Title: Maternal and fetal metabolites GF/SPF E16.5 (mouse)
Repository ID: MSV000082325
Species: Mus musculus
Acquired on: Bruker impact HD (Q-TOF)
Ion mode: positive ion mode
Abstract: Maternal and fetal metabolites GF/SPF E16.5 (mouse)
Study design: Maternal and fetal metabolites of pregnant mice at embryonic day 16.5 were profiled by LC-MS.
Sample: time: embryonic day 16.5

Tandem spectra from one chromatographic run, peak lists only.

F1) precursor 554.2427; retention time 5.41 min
m/z (Th),int
554.2468,100
536.2345,28
518.2252,24
500.2114,9
537.2357,8
418.1741,4
241.1290,4
531.5181,3
519.2456,3
424.1640,3
446.1606,3
444.1819,3
520.2319,3
503.8263,3
271.0598,3
528.0016,3
259.1796,2
249.1552,2

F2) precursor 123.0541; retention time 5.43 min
m/z (Th),int
123.0535,100
99.9493,8
113.9629,5
101.0061,3
79.0167,3
78.0326,2
93.0271,2

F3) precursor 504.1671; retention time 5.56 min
m/z (Th),int
504.1670,100
339.0506,51
338.1547,27
130.0499,26
86.0942,25
501.3769,25
372.2126,24
501.2385,23
326.1221,20
270.1266,19
340.0593,19
120.0808,18
472.4485,18
484.2536,17
266.1143,16
464.1922,16
342.0721,16
445.1311,16

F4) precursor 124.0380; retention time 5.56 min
m/z (Th),int
124.0373,100
113.9615,3
81.0700,3
79.0529,3
119.0246,3

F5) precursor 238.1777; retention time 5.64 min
m/z (Th),int
155.9711,100
91.0557,60
139.9843,60
173.9706,60
177.0068,60
149.0137,45
173.9528,40
146.0762,35

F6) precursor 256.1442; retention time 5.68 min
m/z (Th),int
154.0823,100
165.0080,94
244.1575,94
131.0266,89
155.9816,89
161.0977,89
145.1068,86
158.0679,86
91.0521,75
197.0798,75
231.1344,72
196.1284,69
149.0902,67
168.1033,67
241.1360,67
130.0879,64
144.1027,64
177.0083,64

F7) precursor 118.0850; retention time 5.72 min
m/z (Th),int
118.0854,100
108.0145,10
97.0062,3

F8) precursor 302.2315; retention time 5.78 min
m/z (Th),int
302.2313,100
158.9806,20
180.1403,17
212.9866,17
128.0459,15
236.1240,15
259.0721,14
116.9563,13
141.1241,13
287.1128,13
229.9787,13
226.1258,12
227.1778,11
85.0283,10
86.0966,10
173.9623,10
186.1189,10
113.0605,10

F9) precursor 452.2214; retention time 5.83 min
m/z (Th),int
120.0784,100
279.1691,65
321.1264,29
280.1784,16
121.0844,14
452.2253,13
434.1919,13
132.1025,9
267.1381,8
322.1299,8
277.1609,8
385.0566,8
407.1758,8
181.1024,8
211.1407,7
318.9848,7
449.4301,7
281.1977,7

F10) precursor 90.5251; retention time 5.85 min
m/z (Th),int
87.0039,100
90.5278,18
87.5038,16
78.0000,14
79.0124,13

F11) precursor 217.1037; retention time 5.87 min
m/z (Th),int
217.1039,100
151.9375,18
174.9594,16
195.0740,12
128.9876,9
140.0025,9
177.0161,8
193.9836,7
205.0386,7

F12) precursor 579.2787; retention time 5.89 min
m/z (Th),int
538.2493,100
556.2668,66
462.2654,63
520.2405,36
502.2376,34
562.2253,31
576.2458,26
577.3611,26
539.2587,23
498.2771,22
500.2078,21
503.2418,21
480.2762,21
536.2349,20
555.2452,19
319.2477,18
507.0691,17
337.2596,17
